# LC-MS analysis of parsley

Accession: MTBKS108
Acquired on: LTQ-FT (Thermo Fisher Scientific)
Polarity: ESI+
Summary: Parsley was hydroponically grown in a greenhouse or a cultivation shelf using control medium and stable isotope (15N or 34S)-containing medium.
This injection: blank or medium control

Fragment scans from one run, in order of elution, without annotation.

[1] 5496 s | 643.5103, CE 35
624.8801	100
625.6464	72
312.3901	29
389.4326	25
610.9905	24
626.5003	21
433.1122	20
596.7879	17
597.6258	17
279.2589	14

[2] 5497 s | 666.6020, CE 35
648.6177	100
649.5468	57
605.8806	31
658.1462	27
647.9661	20
612.2046	18
621.2610	18
644.7692	17
603.3373	12
606.8305	10

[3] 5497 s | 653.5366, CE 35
635.6420	100
636.6810	52
389.4013	5
403.4692	4
401.3863	4
383.2567	3

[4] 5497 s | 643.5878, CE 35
626.3820	100
627.5362	83
621.4477	25
588.3581	22
603.0735	20
580.6198	19
273.2803	17
523.2603	17
409.4052	13
407.2542	13

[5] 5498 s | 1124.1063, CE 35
1106.7792	100
794.0919	98
668.1182	63
966.1078	62
992.4407	59
679.6686	59
1103.1207	49
1068.8041	46
1065.2975	42
1080.3582	40

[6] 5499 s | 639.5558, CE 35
621.5492	100
389.4278	64
387.2274	35
406.9467	27
620.6481	20
371.4175	17
369.3687	16
611.7394	15
406.2969	12
593.3763	10

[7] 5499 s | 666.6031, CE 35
648.6254	100
649.7589	46
619.9584	13
631.6062	12
621.5056	12
636.2121	11
605.4275	11
637.9599	11
603.5829	10
414.9975	10

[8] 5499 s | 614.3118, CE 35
596.3144	100
567.7172	66
595.5181	62
597.2860	34
568.6392	29
282.2979	26
510.7377	18
280.9185	16
339.2238	13
553.6053	12

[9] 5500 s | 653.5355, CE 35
635.6354	100
636.6372	53
387.3365	4
443.5309	3
402.9629	3

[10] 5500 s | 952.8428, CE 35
935.7956	100
936.8848	70
697.7130	47
934.3495	27
698.6882	22
431.2803	10
906.7890	8
448.7000	6
701.6010	6
892.9755	5

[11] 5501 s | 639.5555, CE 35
621.6166	100
389.3296	77
406.9660	58
387.2128	34
620.8722	32
371.3168	21
611.5804	16
369.2885	8
388.4045	7
405.7596	7

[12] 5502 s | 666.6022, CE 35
648.4481	100
649.4680	28
621.5387	11
620.5942	10
631.7428	9
631.0004	9
325.0901	6
630.0313	5
606.6465	5
344.9929	5

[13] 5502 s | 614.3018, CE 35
596.4142	100
595.4023	87
567.6353	63
597.4420	60
568.8395	45
578.6732	32
553.6414	29
509.5853	26
307.3348	23
403.1213	19

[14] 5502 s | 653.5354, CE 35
635.6406	100
636.6475	64
403.2194	6
599.6233	4
637.4846	4
389.3542	4

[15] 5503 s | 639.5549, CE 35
621.4080	100
406.8367	46
371.2454	24
620.5266	20
622.2922	17
388.7806	17
369.3032	14
611.6039	13
387.4312	12
312.9521	9

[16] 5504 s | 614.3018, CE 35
595.4747	100
596.5197	88
567.5284	53
568.6477	25
597.4113	20
509.5067	19
577.2653	17
283.2895	17
467.8079	13
395.2416	13

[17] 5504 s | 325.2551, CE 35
269.2560	100
307.3055	70
268.1578	33
157.0042	10
143.0223	8
249.2296	7
171.1324	6
283.2605	5
279.0797	5
184.9581	5

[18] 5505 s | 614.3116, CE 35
596.3511	100
567.7216	80
595.4108	78
604.8835	27
578.4055	24
573.2342	24
571.6882	24
283.2207	22
426.9229	21
567.0106	20

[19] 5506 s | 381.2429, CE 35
363.3105	100
321.2300	3

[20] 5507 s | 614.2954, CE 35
595.4761	100
596.2866	86
567.5695	46
282.2825	37
597.3691	32
509.4063	30
525.2091	23
568.3588	21
555.5069	21
553.4800	20

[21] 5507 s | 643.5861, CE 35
625.7017	100
624.7043	78
607.1957	46
335.4124	36
312.3875	32
597.3512	28
585.6172	20
528.3169	16
600.4587	16
393.1451	15

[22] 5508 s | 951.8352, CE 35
935.8476	100
697.5084	49
934.6485	11
431.3569	10
933.4545	9
430.7098	8
811.0401	7
685.5164	7
932.3626	6
621.9123	6

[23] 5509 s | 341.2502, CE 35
323.2526	100
247.1929	6
305.2820	4
173.0923	4
229.0497	4
169.1176	3
313.3748	3

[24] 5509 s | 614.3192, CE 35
595.7580	100
596.6546	96
567.4855	57
282.3369	43
597.4471	28
568.3540	25
569.6561	21
577.8227	21
579.5632	17
344.3297	16

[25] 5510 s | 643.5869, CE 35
625.3467	100
624.5822	48
626.4371	35
607.8045	24
331.2980	24
312.3195	17
273.2765	16
596.7433	16
567.4422	14
371.8922	12

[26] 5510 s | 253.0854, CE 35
151.0063	100
235.1593	38
225.2333	27
238.1326	21
195.1679	15
217.1661	13
197.1438	12
193.0655	9
211.2379	9
122.9683	8

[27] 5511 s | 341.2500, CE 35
323.2821	100
247.1115	7
173.0602	5
305.3566	5
229.1494	5
120.9929	4
143.0860	3

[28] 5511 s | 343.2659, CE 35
325.3028	100
324.3505	46
314.3411	20
307.3586	5
301.2889	5
109.0794	4
123.0989	4

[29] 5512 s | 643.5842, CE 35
625.3731	100
597.4921	20
626.1127	17
408.9666	14
335.3562	14
611.4750	13
583.6025	12
624.5296	11
615.0683	11
585.2540	10

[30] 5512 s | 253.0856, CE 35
150.9897	100
235.1447	42
225.1943	26
238.0985	19
212.0390	12
191.1349	11
207.0869	8
128.9435	8
211.1002	7
210.2446	6

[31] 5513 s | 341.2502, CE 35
323.2593	100
247.1432	9
173.0745	5
229.1399	4
305.3792	4
158.9364	4
228.1174	3
169.0337	3

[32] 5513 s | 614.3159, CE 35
596.4161	100
595.3599	68
567.5218	43
568.4719	33
597.4689	28
582.5440	20
309.0739	14
569.5491	14
283.3288	14
555.4885	13

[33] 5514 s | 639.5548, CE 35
406.9158	100
389.4660	97
621.6392	91
622.6617	79
387.2422	54
388.8458	53
611.6091	30
390.3617	25
612.7604	14
369.2236	13

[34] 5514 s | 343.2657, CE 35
325.3741	100
324.2963	41
307.3593	6
109.0199	4
123.1414	3

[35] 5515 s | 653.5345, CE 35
635.6664	100
634.8924	22
401.2984	4

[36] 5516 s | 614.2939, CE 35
596.3191	100
283.3156	69
282.3219	67
567.5270	53
568.5200	35
577.3865	29
595.6670	28
509.5489	28
597.6174	22
525.5894	21

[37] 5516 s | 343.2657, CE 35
325.2881	100
324.3286	46
301.1964	7
175.0603	4
136.8827	3

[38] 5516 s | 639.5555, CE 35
389.1907	100
621.5560	80
406.8454	77
622.6965	59
387.3021	40
371.3110	36
611.7285	33
390.4011	31
369.3046	16
205.0760	13

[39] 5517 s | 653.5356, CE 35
635.5899	100
387.1611	3
403.4055	3

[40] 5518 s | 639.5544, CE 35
621.6931	100
389.3548	90
622.5883	56
406.9428	56
611.5349	24
387.1232	23
390.4294	23
371.4034	22
388.2021	15
623.4583	11

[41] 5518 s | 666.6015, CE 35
649.4388	100
650.4991	18
607.5390	16
439.1597	15
621.1848	13
604.1461	12
609.4982	11
634.9177	11
574.5180	10
469.4602	8

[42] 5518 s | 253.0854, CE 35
151.0319	100
235.2844	30
225.2274	17
238.1119	14
129.0081	12
207.2326	11
197.1244	9
195.0450	8
211.9690	6
185.1033	6

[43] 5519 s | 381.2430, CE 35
363.3010	100
362.6702	7
321.1761	6
323.3253	3

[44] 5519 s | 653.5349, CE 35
635.7712	100
635.0383	32
403.2682	4
599.7601	4
607.3580	3

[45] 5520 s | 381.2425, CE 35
363.2159	100
323.2464	5
335.1282	3

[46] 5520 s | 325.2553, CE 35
269.1525	100
307.2789	75
268.1598	36
247.2309	22
171.0465	11
156.9991	10
142.9892	9
185.1551	7
249.3065	7
267.0965	7

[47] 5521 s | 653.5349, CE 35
636.6188	100
637.6043	84
389.3696	9
406.7471	8
444.3897	5
404.3814	5
390.3293	4
387.1221	4
551.1520	4
597.1755	4

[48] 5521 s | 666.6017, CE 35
648.4548	100
649.6303	29
465.5165	20
630.3328	15
599.1850	13
621.7917	13
604.3520	11
650.3950	11
357.2251	9
367.1176	8

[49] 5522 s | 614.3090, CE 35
595.5859	100
596.5124	87
282.3551	65
567.6680	45
283.3546	43
597.5834	35
578.6712	22
462.9401	18
566.2949	17
509.5689	17

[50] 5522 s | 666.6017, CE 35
649.4526	100
650.4465	19
479.1151	8
469.3889	7
359.1019	7
632.3974	6
406.7585	6
621.1707	6
483.4187	5
567.5620	5

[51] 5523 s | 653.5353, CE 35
636.6046	100
637.6371	78
406.9807	9
389.3590	9
567.3357	4
600.5413	4
323.3701	4
483.2316	3

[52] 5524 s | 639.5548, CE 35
621.5751	100
389.3546	55
406.9780	28
620.5976	22
371.4412	19
611.6187	18
387.1567	17
406.3484	17
369.2694	13
388.6813	12

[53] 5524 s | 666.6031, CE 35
648.6085	100
647.8923	35
649.5170	27
662.1899	20
369.8638	15
605.6255	14
625.3244	13
621.4695	13
630.4638	12
494.6722	11

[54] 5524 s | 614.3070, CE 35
596.4225	100
595.4747	63
567.6513	57
597.2985	44
568.6537	31
282.3178	28
569.6481	22
581.7433	17
539.5697	15
266.1268	14

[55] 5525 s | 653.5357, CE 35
635.6229	100
636.6678	62
406.8331	5
265.2289	5
247.2501	3
403.4015	3

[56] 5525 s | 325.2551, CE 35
269.2380	100
307.2727	62
268.1721	29
157.1069	9
171.0469	8
143.0132	7
267.1791	6
279.2639	5
128.9641	5
185.1562	5

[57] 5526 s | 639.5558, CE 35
621.5366	100
389.2744	77
387.1527	36
407.0311	27
371.3002	21
611.6029	19
620.5818	19
622.5398	14
369.3710	13
204.9796	6

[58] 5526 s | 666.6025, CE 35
648.6471	100
606.4144	18
630.5157	16
313.2016	16
629.6014	16
602.8380	16
647.7811	16
397.0965	15
509.8566	15
548.2121	14

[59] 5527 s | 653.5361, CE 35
636.5978	100
637.5881	79
389.3798	6
638.6371	5
406.9747	4
600.8297	3

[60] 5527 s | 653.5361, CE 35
635.6161	100
636.6668	59
389.3945	4
599.6174	3

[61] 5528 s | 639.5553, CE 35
621.5066	100
389.3939	67
407.0084	27
387.2318	21
371.2654	17
620.6078	17
406.4083	16
611.4925	14
369.3143	10
373.4578	6

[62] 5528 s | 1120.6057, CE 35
1042.3708	100
1029.9556	68
851.3237	67
705.7169	60
1103.5970	60
491.4489	59
990.0739	58
1074.5673	51
1080.1750	47
811.6991	44

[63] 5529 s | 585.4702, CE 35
567.4701	100
568.3916	55
566.6937	41
541.4449	19
539.1700	18
331.3678	15
459.2199	13
527.5150	12
553.4105	11
371.4443	10

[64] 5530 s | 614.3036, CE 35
595.4894	100
596.4188	89
567.6068	38
282.2856	32
568.4266	32
597.2321	28
283.2916	27
577.6700	21
578.9394	17
509.3301	16

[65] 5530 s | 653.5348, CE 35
635.5830	100
636.6580	66
323.2065	4
594.4146	3
599.6365	3
389.2801	3
403.3272	3

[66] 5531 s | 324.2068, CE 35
268.1870	100
212.1469	3

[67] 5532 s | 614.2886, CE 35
596.5024	100
595.6520	77
567.6085	64
597.4422	33
569.5547	24
568.5984	21
553.2192	17
283.3073	17
536.6234	14
550.1907	14

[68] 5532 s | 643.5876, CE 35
625.5051	100
624.5705	47
389.2028	26
427.5187	25
626.4744	22
598.3293	22
331.3765	20
408.9510	19
469.5186	18
373.2343	15

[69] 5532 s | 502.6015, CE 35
484.4054	100
485.2701	93
460.9629	24
295.1510	22
470.4377	19
474.2876	16
443.4394	16
281.3031	14
415.4842	14
457.8488	13

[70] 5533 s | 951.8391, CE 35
935.8140	100
697.6212	28
431.2373	16
933.8203	11
934.6862	8
449.1613	7
669.7011	7
905.5271	6
655.5445	5
925.5191	5

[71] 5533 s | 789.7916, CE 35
772.4879	100
733.4568	85
771.6646	67
743.7882	62
507.6181	61
429.4691	59
577.4719	45
683.4443	41
387.0897	38
671.7805	37

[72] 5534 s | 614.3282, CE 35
595.7673	100
568.5302	60
597.4587	58
567.5721	45
596.5143	35
583.1193	26
585.4599	25
509.5528	24
525.9930	17
572.9488	16

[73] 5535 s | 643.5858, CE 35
625.6241	100
624.7355	75
335.3757	31
607.5150	28
545.1691	26
433.1232	22
356.2259	20
597.2953	20
409.4078	17
553.8909	15

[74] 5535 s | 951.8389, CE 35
936.0280	100
697.7324	29
933.5627	12
697.1015	9
894.6566	6
597.7372	6
433.2250	5
332.9163	5
447.1369	5
431.4095	4

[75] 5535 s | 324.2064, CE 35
268.1832	100
212.0681	3

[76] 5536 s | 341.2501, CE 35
323.2633	100
247.2482	5
305.3138	5
173.1008	4
313.1520	4

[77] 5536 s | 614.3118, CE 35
595.3962	100
567.5764	84
597.4468	69
596.5085	65
553.4478	51
577.7856	42
283.2656	31
579.0021	27
415.3571	26
585.5009	21

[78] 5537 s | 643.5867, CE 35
625.4681	100
626.2837	50
567.4406	31
607.4696	22
601.4797	21
389.3345	20
581.3845	19
355.3506	18
301.2097	17
624.3235	16

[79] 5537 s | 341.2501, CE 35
325.3631	100
324.3411	49
301.3112	7
123.1381	5
109.1140	5
175.0929	5
249.2161	5
111.1058	3

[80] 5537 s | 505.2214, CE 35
487.3860	100
383.1883	51
486.7709	30
263.2304	28
399.1912	18
223.2606	18
369.1833	14
488.4125	12
245.1022	11
185.0639	11

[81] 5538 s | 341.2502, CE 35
323.2640	100
247.2154	5
305.2771	4
299.2094	4
173.0831	4
313.2385	4
135.0748	3

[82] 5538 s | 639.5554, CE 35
389.3834	100
621.5934	92
407.0406	87
387.2289	60
622.4413	58
390.3878	41
388.7455	34
611.5735	33
369.3381	30
408.1474	24

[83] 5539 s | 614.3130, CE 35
596.3787	100
595.5110	79
597.3076	62
567.6213	59
568.3997	19
539.8669	19
550.5586	17
598.2910	14
553.4266	14
309.9059	13

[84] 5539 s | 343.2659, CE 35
325.3069	100
314.3802	25
249.2182	5
109.0871	5
137.0713	4
175.1011	4
306.3451	4

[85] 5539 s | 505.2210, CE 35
487.2401	100
383.2119	50
263.1009	30
398.9986	30
369.2702	29
244.9290	27
223.1289	18
229.2803	14
215.0109	12
185.0703	10

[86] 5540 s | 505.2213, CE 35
487.1775	100
383.2828	42
245.0960	19
399.1296	15
263.1550	12
223.1792	11
185.1165	10
459.2629	10
369.2247	10
469.5637	7

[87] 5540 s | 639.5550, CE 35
389.2809	100
621.5773	76
406.9431	75
622.6262	67
387.2714	34
371.1947	29
390.4588	28
611.6517	25
369.3794	17
408.0868	13

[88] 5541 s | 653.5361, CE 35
635.6519	100
634.6982	15
403.4052	4
389.3751	3

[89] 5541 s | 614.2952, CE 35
595.7182	100
567.5360	93
596.5845	85
568.4152	49
597.4874	36
361.4293	24
554.8513	23
553.5150	19
572.6669	17
569.4416	17

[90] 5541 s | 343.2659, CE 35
325.2944	100
324.2822	56
301.2549	10
108.9922	7
307.2208	6
123.1204	5
175.1230	5
249.2749	4

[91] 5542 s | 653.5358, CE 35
635.6811	100
635.0200	32
403.4694	6
599.7337	5
265.3349	5
389.2871	4

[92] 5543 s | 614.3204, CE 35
595.6495	100
567.6551	97
596.6234	79
441.2380	33
597.3476	32
581.6463	23
519.2269	23
586.5779	21
578.3423	19
510.7067	18

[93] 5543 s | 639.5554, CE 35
389.3873	100
621.5305	76
407.0668	68
622.5173	60
390.3604	31
387.2352	30
611.6944	27
406.4029	27
371.2921	23
369.2906	18

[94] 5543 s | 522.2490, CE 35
505.0588	100
503.4172	13

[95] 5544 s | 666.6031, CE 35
649.6129	100
648.9861	31
389.3461	14
605.3236	13
417.4431	13
607.9161	11
621.6183	10
639.4935	9
454.4944	9
650.6103	9

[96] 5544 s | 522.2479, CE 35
505.3354	100
504.6534	35
503.4986	23
485.6901	7
385.1700	5
270.3301	4
459.3494	4
477.5331	3
476.5617	3

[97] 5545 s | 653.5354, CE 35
635.6910	100
634.9698	15
403.4077	4
401.3454	3
389.4609	3

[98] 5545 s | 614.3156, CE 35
596.6555	100
595.4840	81
567.5544	66
597.3835	37
568.4345	32
553.4068	25
282.3121	25
573.1068	22
525.2382	20
335.2487	15

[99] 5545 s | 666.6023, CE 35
649.6111	100
650.6896	22
648.7338	21
439.2773	14
607.6114	11
621.0270	9
566.0587	8
621.6745	8
639.8930	8
625.9319	7

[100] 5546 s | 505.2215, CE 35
487.4978	100
488.4067	79
383.3351	32
263.0773	30
384.2644	28
417.3262	19
478.4209	18
474.9988	17
296.3347	16
446.4445	15
